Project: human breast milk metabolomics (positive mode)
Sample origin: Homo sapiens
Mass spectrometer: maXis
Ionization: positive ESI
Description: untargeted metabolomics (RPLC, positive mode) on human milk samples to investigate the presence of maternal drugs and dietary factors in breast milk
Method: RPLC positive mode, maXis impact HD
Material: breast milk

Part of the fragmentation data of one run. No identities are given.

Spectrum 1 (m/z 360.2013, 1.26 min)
360.199	0.269
216.165	0.049
184.168	0.067
163.061	0.044
159.027	0.071
145.048	0.081
132.038	0.042
128.106	0.164
127.040	0.045
123.117	0.291
103.093	0.142
102.091	1.000
102.067	0.042
98.986	0.045
97.027	0.081
91.037	0.086
85.028	0.167
84.080	0.207
82.078	0.044
81.070	0.053
80.063	0.047
79.052	0.046

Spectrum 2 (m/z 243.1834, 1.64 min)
184.170	0.033
128.110	0.052
125.127	0.022
124.120	0.067
123.117	0.336
122.060	0.020
113.963	0.020
110.096	0.024
109.097	0.031
103.095	0.110
102.091	1.000
101.021	0.032
96.071	0.020
95.085	0.139
93.077	0.020
85.090	0.029
85.065	0.067
85.029	0.021
84.082	0.106
81.069	0.070
60.073	0.042

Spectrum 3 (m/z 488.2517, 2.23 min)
488.249	0.132
440.239	0.104
435.826	0.121
385.897	0.117
344.182	0.106
322.118	0.107
279.119	0.177
279.039	0.192
278.114	0.146
262.090	0.106
261.094	0.246
217.137	0.225
211.144	0.891
184.154	0.102
183.148	1.000
151.076	0.127
149.035	0.129
147.077	0.439
135.126	0.125
130.048	0.265
104.053	0.134
78.883	0.125

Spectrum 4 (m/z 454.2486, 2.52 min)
369.209	0.120
308.197	0.116
301.182	0.136
298.143	0.138
265.115	0.126
237.124	0.123
228.136	0.134
226.116	0.122
200.138	0.159
192.102	0.173
189.085	0.179
185.128	0.166
182.131	0.171
173.127	0.375
153.070	0.113
137.081	0.123
136.075	1.000
129.103	0.512
111.091	0.167
88.041	0.126
86.097	0.114
84.079	0.222

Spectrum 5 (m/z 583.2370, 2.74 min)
540.263	0.345
439.225	0.264
432.206	0.262
397.134	0.215
328.168	0.321
328.114	0.659
311.193	0.228
310.174	1.000
282.109	0.274
231.100	0.230
224.102	0.209
213.088	0.236
199.072	0.398
197.128	0.228
173.127	0.387
171.075	0.742
170.044	0.230
153.066	0.223
147.113	0.447
136.075	0.670
129.104	0.498
84.044	0.224

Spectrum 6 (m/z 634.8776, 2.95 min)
634.877	1.000
626.859	0.359
626.365	0.461
512.829	0.229
482.295	0.180
478.317	0.216
467.337	0.195
431.286	0.600
393.262	0.182
351.236	0.264
350.214	0.227
325.224	0.205
245.111	0.759
240.161	0.184
227.163	0.264
226.152	0.261
183.149	0.232
157.109	0.343
140.081	0.232
118.977	0.200
115.084	0.180
112.090	0.330

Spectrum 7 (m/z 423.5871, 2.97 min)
382.250	1.000
367.245	0.394
365.226	0.365
350.220	0.309
275.150	0.355
271.186	0.391
270.188	0.321
254.159	0.771
253.163	0.520
237.132	0.329
226.157	0.553
195.111	0.329
194.127	0.476
192.151	0.314
192.119	0.461
185.104	0.466
183.147	0.435
157.106	0.483
130.101	0.316
129.103	0.473
115.083	0.507
112.085	0.437

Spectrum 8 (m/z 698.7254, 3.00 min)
698.726	1.000
693.384	0.300
693.062	0.394
692.723	0.457
690.404	0.252
656.047	0.252
634.885	0.262
617.366	0.283
588.014	0.262
498.830	0.400
399.229	0.235
339.235	0.277
332.145	0.560
253.166	0.304
237.135	0.340
235.092	0.356
226.159	0.411
158.114	0.247
157.107	0.472
140.083	0.249
129.103	0.488
112.089	0.430

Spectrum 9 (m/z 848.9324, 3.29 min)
825.420	0.044
820.518	0.036
807.992	0.043
669.834	0.040
655.830	0.040
613.798	0.045
568.333	0.092
546.748	0.038
513.291	0.037
512.293	0.089
360.204	0.069
359.201	0.172
358.195	1.000
340.189	0.037
304.117	0.036
261.144	0.200
212.146	0.039
211.143	0.344
184.152	0.053
183.149	0.453
148.061	0.042
84.082	0.053

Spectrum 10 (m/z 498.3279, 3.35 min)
498.331	0.087
424.898	0.090
367.235	0.105
365.174	0.093
339.233	0.269
268.166	0.482
251.038	0.086
241.972	0.087
226.118	0.091
202.070	0.094
199.142	0.162
172.159	0.117
171.149	0.223
171.111	0.135
170.102	0.273
169.098	1.000
158.090	0.086
142.106	0.083
141.151	0.084
141.102	0.561
102.051	0.083
86.099	0.105

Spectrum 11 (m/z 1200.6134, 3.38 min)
1200.619	0.565
1196.921	0.206
1195.957	0.280
1115.184	0.206
1068.485	0.201
882.434	0.308
768.367	0.237
639.296	0.214
558.297	0.254
557.284	0.232
556.270	0.315
423.200	0.239
372.235	0.234
371.228	1.000
353.225	0.262
327.166	0.221
258.141	0.328
241.122	0.257
240.134	0.394
198.161	0.226
133.832	0.209
129.103	0.300

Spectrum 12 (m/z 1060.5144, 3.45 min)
1060.513	1.000
1056.512	0.199
1056.260	0.316
1056.020	0.186
1036.527	0.176
1036.268	0.266
1036.026	0.202
1035.770	0.395
1035.527	0.318
1032.269	0.157
863.801	0.237
863.489	0.144
793.766	0.157
787.426	0.149
693.057	0.196
588.339	0.142
264.101	0.172
183.149	0.213
161.077	0.174
157.109	0.250
133.061	0.604
104.055	0.336

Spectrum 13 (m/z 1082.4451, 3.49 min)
1082.449	0.246
1080.758	0.710
1080.510	0.914
1080.259	0.455
1057.106	0.254
1057.006	0.287
1056.501	0.288
1056.262	0.321
1056.006	0.359
1051.994	0.250
1031.761	0.302
820.432	0.299
787.427	0.243
776.347	0.280
588.343	0.318
435.169	0.252
431.287	0.372
321.118	0.252
183.151	1.000
157.110	0.296
133.062	0.987
104.055	0.249

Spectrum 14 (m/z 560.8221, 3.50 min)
458.260	0.121
440.247	0.090
436.255	0.197
423.213	0.091
339.202	0.108
327.168	0.188
323.168	0.129
233.150	0.153
228.134	0.106
227.120	0.150
226.119	1.000
210.126	0.096
200.140	0.381
198.123	0.341
187.148	0.122
183.150	0.263
183.113	0.387
182.130	0.233
155.117	0.094
138.091	0.183
132.101	0.128
115.088	0.171

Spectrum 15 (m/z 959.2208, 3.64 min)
859.398	0.048
858.905	0.052
858.394	0.072
844.058	0.031
673.301	0.042
640.025	0.031
385.241	0.060
287.179	0.197
286.176	1.000
268.167	0.035
211.145	0.219
199.108	0.032
197.126	0.035
189.124	0.082
184.150	0.058
183.151	0.227
172.075	0.037
171.113	0.030
133.061	0.038
110.071	0.035
102.050	0.039
86.097	0.051

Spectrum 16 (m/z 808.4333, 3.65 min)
691.349	0.816
578.261	0.362
450.207	0.344
448.231	0.563
428.217	0.475
427.713	0.354
413.729	0.477
379.165	0.457
365.206	0.352
280.166	1.000
252.110	0.445
230.115	0.392
211.145	0.492
205.119	0.651
197.126	0.405
195.078	0.447
183.150	0.528
169.135	0.450
136.077	0.593
119.080	0.407
110.070	0.530
101.070	0.334

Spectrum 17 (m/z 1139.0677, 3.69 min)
1139.069	0.098
1092.426	0.052
1042.954	0.052
1005.729	0.054
966.091	0.052
718.331	0.050
602.248	0.051
461.239	0.060
385.249	0.056
366.149	0.050
288.184	0.088
287.180	0.230
286.175	1.000
262.164	0.052
261.156	0.121
233.166	0.202
211.144	0.167
204.087	0.095
183.152	0.250
169.137	0.131
102.057	0.068
86.099	0.087

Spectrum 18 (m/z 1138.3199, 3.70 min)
1134.285	0.088
1104.278	0.079
1031.264	0.079
942.446	0.094
774.684	0.094
763.004	0.079
755.702	0.096
595.336	0.087
565.302	0.092
401.245	0.104
385.245	0.108
287.180	0.240
286.175	1.000
261.154	0.091
233.169	0.089
211.147	0.293
204.085	0.119
190.130	0.079
183.149	0.400
138.055	0.178
126.054	0.087
97.890	0.086

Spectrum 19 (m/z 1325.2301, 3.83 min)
731.260	0.155
569.217	0.080
512.196	0.155
368.155	0.072
367.143	0.201
366.139	0.727
350.140	0.071
292.103	0.112
274.090	0.208
205.095	0.096
204.088	1.000
197.046	0.098
186.075	0.543
179.039	0.088
168.066	0.862
144.067	0.073
139.060	0.161
138.055	0.982
136.076	0.157
126.055	0.273
96.043	0.084
84.043	0.097

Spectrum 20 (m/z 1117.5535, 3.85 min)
1117.545	0.056
975.471	0.047
974.975	0.044
974.458	0.077
916.422	0.049
915.935	0.033
860.391	0.033
859.389	0.040
850.886	0.064
774.351	0.069
724.815	0.046
500.303	0.034
385.243	0.086
366.144	0.047
302.170	0.035
287.178	0.131
286.176	1.000
284.157	0.045
211.143	0.201
189.122	0.042
183.149	0.164
86.099	0.033

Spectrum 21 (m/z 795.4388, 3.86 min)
698.376	0.238
697.367	0.378
598.299	0.427
470.241	0.165
459.259	0.217
458.264	0.950
441.232	0.271
440.239	0.161
430.753	0.172
391.191	0.192
323.172	0.222
244.135	0.312
240.093	0.271
233.148	0.226
227.120	0.213
226.117	1.000
217.133	0.163
211.141	0.466
183.145	0.206
115.087	0.271
108.063	0.174
84.043	0.204

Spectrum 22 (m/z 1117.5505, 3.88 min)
916.439	0.084
850.498	0.060
850.390	0.102
819.350	0.078
775.352	0.071
724.817	0.062
710.832	0.065
366.137	0.093
334.067	0.089
333.061	0.100
288.176	0.066
287.181	0.154
286.176	1.000
211.143	0.100
183.151	0.106
168.065	0.079
159.088	0.066
144.064	0.062
138.055	0.122
136.077	0.060
126.054	0.080
96.044	0.057

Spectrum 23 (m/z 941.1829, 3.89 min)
680.429	0.287
679.414	0.472
567.329	0.269
566.324	0.476
480.323	0.289
422.241	0.334
368.186	0.370
367.236	0.510
333.065	0.354
268.167	0.609
227.121	0.293
226.120	0.589
211.147	0.395
200.106	0.397
198.125	0.239
197.130	0.248
183.076	0.242
170.104	0.246
169.135	0.242
169.097	1.000
141.106	0.244
129.102	0.278

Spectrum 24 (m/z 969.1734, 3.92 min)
677.105	0.080
661.096	0.226
660.102	0.346
659.102	1.000
614.323	0.068
598.327	0.070
496.219	0.077
385.268	0.070
385.047	0.317
372.028	0.064
371.047	0.069
368.185	0.065
367.042	0.090
355.045	0.134
352.205	0.077
334.065	0.099
333.061	0.432
311.080	0.138
204.081	0.065
191.073	0.075
183.150	0.100
171.114	0.078

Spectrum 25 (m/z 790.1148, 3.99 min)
732.336	0.306
640.361	0.312
612.361	0.246
601.289	0.240
582.365	0.360
578.275	0.260
507.224	0.326
373.143	0.266
372.154	0.426
371.227	0.234
280.165	0.417
244.165	1.000
243.108	0.504
226.083	0.351
209.057	0.297
205.120	0.618
183.151	0.459
171.112	0.238
169.134	0.502
136.077	0.554
129.104	0.269
110.072	0.742

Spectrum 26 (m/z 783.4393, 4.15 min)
602.356	0.243
570.327	0.262
498.258	0.189
468.206	0.201
443.231	0.231
350.181	0.191
326.186	0.193
248.124	1.000
228.132	0.201
227.173	0.284
205.104	0.223
201.127	0.332
199.184	0.322
199.111	0.284
186.123	0.262
171.117	0.209
159.093	0.324
147.077	0.241
136.074	0.674
130.048	0.352
129.103	0.584
110.073	0.223

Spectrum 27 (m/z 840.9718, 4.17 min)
830.458	0.174
625.338	0.165
441.245	0.194
416.234	0.172
354.177	0.167
237.129	0.230
227.123	0.175
226.156	0.323
226.120	0.287
215.100	0.213
211.142	0.162
203.067	0.173
201.123	0.233
170.059	0.178
167.076	0.162
159.090	0.550
136.075	1.000
130.065	0.254
129.102	0.276
115.087	0.274
110.071	0.281
102.052	0.183

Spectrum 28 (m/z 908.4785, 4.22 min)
845.413	0.220
573.321	0.497
507.226	0.167
399.223	0.431
382.216	0.195
381.214	0.481
371.230	0.529
363.201	0.193
339.244	0.176
339.204	0.376
286.138	1.000
269.132	0.232
268.128	0.910
258.147	0.180
250.129	0.165
226.158	0.421
226.119	0.179
217.134	0.275
185.091	0.305
181.096	0.184
136.075	0.260
129.104	0.197

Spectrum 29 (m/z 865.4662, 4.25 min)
732.339	0.136
574.331	0.153
573.324	0.405
507.224	0.245
440.283	0.080
392.196	0.089
341.145	0.087
339.240	0.161
312.192	0.231
295.185	0.089
294.181	0.385
245.128	0.180
226.156	0.182
226.119	0.244
217.133	0.264
200.110	0.110
199.108	0.773
182.100	0.079
181.098	1.000
171.113	0.209
129.101	0.122
120.080	0.092

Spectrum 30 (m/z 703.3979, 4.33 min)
686.412	0.775
514.298	0.514
507.222	0.957
454.231	0.407
339.241	0.650
271.149	0.447
260.162	0.889
251.149	0.447
247.129	0.489
226.157	1.000
226.118	0.753
217.134	0.889
197.130	0.518
183.154	0.414
181.098	0.407
147.078	0.954
130.049	0.989
129.100	0.436
120.081	0.507
110.072	0.596
101.071	0.543
86.097	0.618

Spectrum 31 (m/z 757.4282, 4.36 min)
696.448	0.084
695.451	0.171
601.324	0.108
508.227	0.181
507.224	0.286
357.250	0.489
339.203	0.164
312.193	0.143
294.182	0.243
260.200	0.099
245.128	0.150
227.158	0.086
226.156	0.331
226.119	0.265
217.134	0.139
199.108	0.500
198.124	0.106
197.128	0.092
182.099	0.110
181.097	1.000
171.113	0.427
129.101	0.201

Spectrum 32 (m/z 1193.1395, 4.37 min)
792.507	0.084
569.223	0.109
566.326	0.072
448.224	0.070
396.225	0.139
367.143	0.122
366.140	0.913
325.185	0.136
280.165	0.084
206.091	0.076
205.088	0.129
204.085	0.357
197.133	0.121
188.072	0.082
186.077	0.466
171.116	0.078
168.066	0.330
144.064	0.112
143.114	0.078
139.058	0.081
138.055	1.000
126.055	0.129

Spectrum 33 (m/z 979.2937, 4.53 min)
889.555	0.177
770.422	0.201
699.331	0.191
566.324	0.170
425.253	0.169
382.252	0.175
367.232	0.333
268.166	0.178
227.106	0.224
226.119	1.000
211.145	0.180
204.085	0.204
199.151	0.185
198.129	0.180
185.090	0.194
177.102	0.198
169.133	0.302
169.099	0.199
141.101	0.215
136.076	0.245
129.101	0.255
120.080	0.212

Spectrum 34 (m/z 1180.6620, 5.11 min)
1143.653	0.237
889.530	0.310
624.374	0.219
511.285	0.273
436.260	0.219
381.214	0.294
366.140	0.349
339.197	0.244
323.174	0.412
284.124	0.345
226.159	0.216
226.119	1.000
212.148	0.322
211.146	0.615
204.090	0.250
198.123	0.301
197.127	0.241
183.150	0.687
169.131	0.220
136.077	0.348
120.082	0.285
110.071	0.241

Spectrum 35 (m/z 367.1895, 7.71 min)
365.107	0.233
319.161	0.241
285.136	0.233
215.057	0.215
199.028	0.243
191.002	0.472
189.004	1.000
185.011	0.339
178.997	0.264
177.008	0.364
176.984	0.305
174.993	0.949
173.009	0.370
170.994	0.460
150.957	0.219
145.016	0.233
143.001	0.421
141.995	0.231
140.990	0.280
130.998	0.403
116.973	0.503
98.971	0.221

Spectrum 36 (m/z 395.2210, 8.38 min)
367.201	0.179
313.164	0.146
203.021	0.270
199.028	0.207
199.002	0.173
195.068	0.166
191.000	0.208
189.006	0.656
185.009	0.413
181.053	0.293
176.987	0.250
174.991	1.000
173.010	0.332
171.031	0.136
170.996	0.394
167.036	0.162
158.995	0.253
145.017	0.183
143.002	0.243
140.991	0.158
118.977	0.176
116.972	0.365

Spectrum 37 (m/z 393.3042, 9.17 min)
393.305	0.231
320.791	0.064
281.181	0.109
264.270	0.212
247.134	0.068
211.174	0.065
195.146	0.068
193.957	0.064
185.080	0.193
184.077	0.448
183.073	0.062
177.169	0.060
174.994	0.077
173.038	0.070
171.956	0.062
171.003	0.086
165.117	0.062
159.003	0.062
150.169	0.066
149.026	1.000
140.993	0.060
107.088	0.081

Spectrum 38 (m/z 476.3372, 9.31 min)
460.319	0.095
459.312	0.139
403.255	0.150
349.193	0.134
348.184	0.389
347.185	1.000
293.130	0.089
292.127	0.128
291.122	0.440
268.819	0.089
236.138	0.081
235.057	0.490
209.127	0.077
189.184	0.086
184.891	0.090
180.782	0.087
169.006	0.089
159.020	0.087
155.071	0.076
138.910	0.114
135.085	0.107
87.997	0.078

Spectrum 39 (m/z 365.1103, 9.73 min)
365.110	1.000
305.095	0.097
304.232	0.106
287.245	0.124
264.267	0.101
260.179	0.128
259.170	0.096
225.165	0.132
206.148	0.096
203.058	0.135
184.892	0.162
172.096	0.106
165.162	0.104
158.970	0.119
146.984	0.104
135.091	0.128
123.116	0.141
121.104	0.126
119.089	0.110
111.078	0.110
101.058	0.110
87.049	0.119

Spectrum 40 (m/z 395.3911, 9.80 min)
379.317	0.633
352.352	0.378
323.324	0.339
323.263	0.785
322.253	0.689
263.275	0.328
215.890	0.605
213.011	0.350
208.888	0.322
205.016	0.322
197.081	0.350
194.013	0.322
191.010	0.497
184.902	0.407
184.077	0.983
158.993	0.345
136.099	0.316
134.098	1.000
132.993	0.316
127.077	0.384
125.005	0.503
81.025	0.390

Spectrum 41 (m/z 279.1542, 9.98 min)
238.121	0.111
233.129	0.106
213.908	0.104
205.096	0.107
204.090	0.175
202.053	0.169
192.099	0.117
191.084	0.220
186.112	0.149
179.081	0.282
178.072	0.164
172.096	0.115
154.120	0.117
150.025	0.118
149.023	1.000
147.116	0.148
129.075	0.113
121.028	0.308
118.121	0.115
117.072	0.184
115.054	0.124
105.070	0.220

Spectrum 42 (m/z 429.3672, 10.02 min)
429.366	0.102
427.297	0.144
365.100	0.176
247.171	0.157
233.156	0.105
219.132	0.134
205.118	0.179
191.105	0.188
187.105	0.136
179.103	0.101
177.088	0.365
175.112	0.162
173.092	0.127
166.091	0.182
165.090	1.000
163.109	0.258
161.095	0.114
160.129	0.100
149.094	0.255
145.098	0.101
135.078	0.155
95.085	0.141

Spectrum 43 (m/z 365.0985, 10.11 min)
365.095	1.000
363.161	0.087
362.142	0.091
348.173	0.105
347.094	0.100
322.186	0.092
320.230	0.094
313.240	0.129
292.177	0.126
287.156	0.107
237.102	0.113
205.195	0.142
194.110	0.091
187.147	0.107
185.035	0.089
184.877	0.122
182.883	0.107
161.015	0.098
158.985	0.113
156.976	0.124
147.119	0.174
109.099	0.118

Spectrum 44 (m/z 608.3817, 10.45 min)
608.382	1.000
605.480	0.040
565.234	0.088
564.240	0.040
522.331	0.031
510.801	0.038
492.318	0.036
427.129	0.029
425.786	0.028
372.215	0.028
335.045	0.042
312.271	0.029
311.268	0.032
296.941	0.028
290.984	0.028
285.013	0.029
272.059	0.030
262.747	0.028
141.095	0.029
111.107	0.030
110.098	0.034
93.065	0.031

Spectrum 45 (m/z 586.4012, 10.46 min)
586.402	0.100
534.407	0.064
532.339	0.060
531.340	0.161
530.339	0.462
476.297	0.123
475.286	0.357
474.351	0.069
474.285	1.000
419.237	0.128
418.224	0.472
371.133	0.064
362.164	0.113
342.239	0.060
324.185	0.100
284.797	0.060
282.146	0.089
209.141	0.056
189.160	0.057
147.108	0.085
135.076	0.060
80.941	0.064

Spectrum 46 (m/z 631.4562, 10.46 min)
631.462	0.079
629.522	0.128
588.413	0.092
587.408	0.298
586.401	0.485
532.339	0.176
531.343	0.367
530.339	0.697
475.279	0.266
474.286	1.000
427.297	0.075
418.226	0.270
374.349	0.077
362.171	0.104
324.187	0.080
323.137	0.081
306.116	0.077
295.132	0.082
257.081	0.074
226.943	0.076
190.896	0.107
158.952	0.106

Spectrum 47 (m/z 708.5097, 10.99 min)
665.460	0.105
664.451	0.401
663.449	0.752
640.517	0.141
639.484	0.105
609.404	0.173
608.395	0.319
607.393	0.433
552.332	0.183
551.328	1.000
550.314	0.119
496.344	0.102
496.270	0.155
495.263	0.416
439.202	0.267
418.062	0.110
387.211	0.104
291.226	0.194
280.162	0.105
247.201	0.138
121.061	0.104
90.979	0.102

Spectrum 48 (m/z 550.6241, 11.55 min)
550.623	1.000
546.088	0.049
485.435	0.046
481.401	0.046
462.513	0.043
459.095	0.044
456.483	0.044
445.273	0.065
443.345	0.054
434.243	0.051
413.192	0.045
405.218	0.043
391.235	0.050
336.949	0.050
327.334	0.044
301.135	0.054
298.345	0.068
259.113	0.051
235.072	0.042
232.092	0.053
149.126	0.043
115.073	0.047

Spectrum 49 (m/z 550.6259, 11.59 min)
550.628	1.000
547.273	0.034
534.550	0.049
512.411	0.050
509.015	0.037
494.216	0.043
418.156	0.043
415.246	0.033
413.321	0.034
391.746	0.039
387.168	0.036
333.110	0.037
299.252	0.038
298.369	0.047
284.984	0.042
282.275	0.040
261.170	0.043
241.147	0.036
221.115	0.036
179.068	0.041
139.071	0.040
133.098	0.069

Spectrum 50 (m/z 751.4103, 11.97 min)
751.416	0.058
749.326	0.036
713.393	0.064
712.382	0.318
712.236	0.048
711.521	0.057
711.382	0.713
710.478	0.051
710.388	0.663
709.386	1.000
709.205	0.057
693.415	0.040
693.346	0.046
550.699	0.043
533.336	0.046
519.330	0.038
476.283	0.036
409.026	0.041
391.099	0.041
344.228	0.035
291.236	0.045
230.115	0.036

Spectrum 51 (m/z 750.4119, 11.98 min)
750.413	0.093
747.570	0.118
713.383	0.081
712.381	0.442
711.379	0.675
710.389	0.584
709.706	0.085
709.496	0.090
709.385	1.000
696.361	0.088
693.347	0.090
653.339	0.103
557.869	0.075
295.224	0.102
292.234	0.081
273.118	0.082
248.251	0.085
247.213	0.081
161.081	0.098
157.115	0.081
133.087	0.080
87.050	0.086

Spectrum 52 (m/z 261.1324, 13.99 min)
261.133	1.000
221.137	0.116
220.192	0.089
220.171	0.090
189.088	0.146
182.088	0.113
180.119	0.085
174.066	0.093
164.112	0.188
155.071	0.123
153.046	0.083
152.056	0.160
149.058	0.082
147.090	0.109
146.100	0.086
143.081	0.095
137.089	0.085
135.101	0.085
133.114	0.086
132.050	0.109
129.071	0.088
110.103	0.096

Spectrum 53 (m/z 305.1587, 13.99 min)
305.160	1.000
303.148	0.228
262.239	0.076
249.113	0.085
235.179	0.110
212.236	0.079
207.140	0.086
187.140	0.077
185.134	0.092
177.072	0.105
173.126	0.099
172.131	0.096
172.055	0.100
165.092	0.080
158.073	0.083
136.083	0.083
135.122	0.083
125.061	0.083
109.065	0.097
95.086	0.100
93.069	0.092
77.948	0.135

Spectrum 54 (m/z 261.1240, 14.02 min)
261.124	1.000
246.150	0.152
245.151	0.170
219.119	0.155
206.111	0.264
204.134	0.157
189.084	0.223
174.105	0.150
164.101	0.221
162.095	0.234
161.091	0.298
149.055	0.141
147.080	0.232
146.072	0.187
137.057	0.221
133.099	0.150
133.059	0.167
131.078	0.204
130.077	0.152
122.053	0.185
121.962	0.169
91.050	0.277
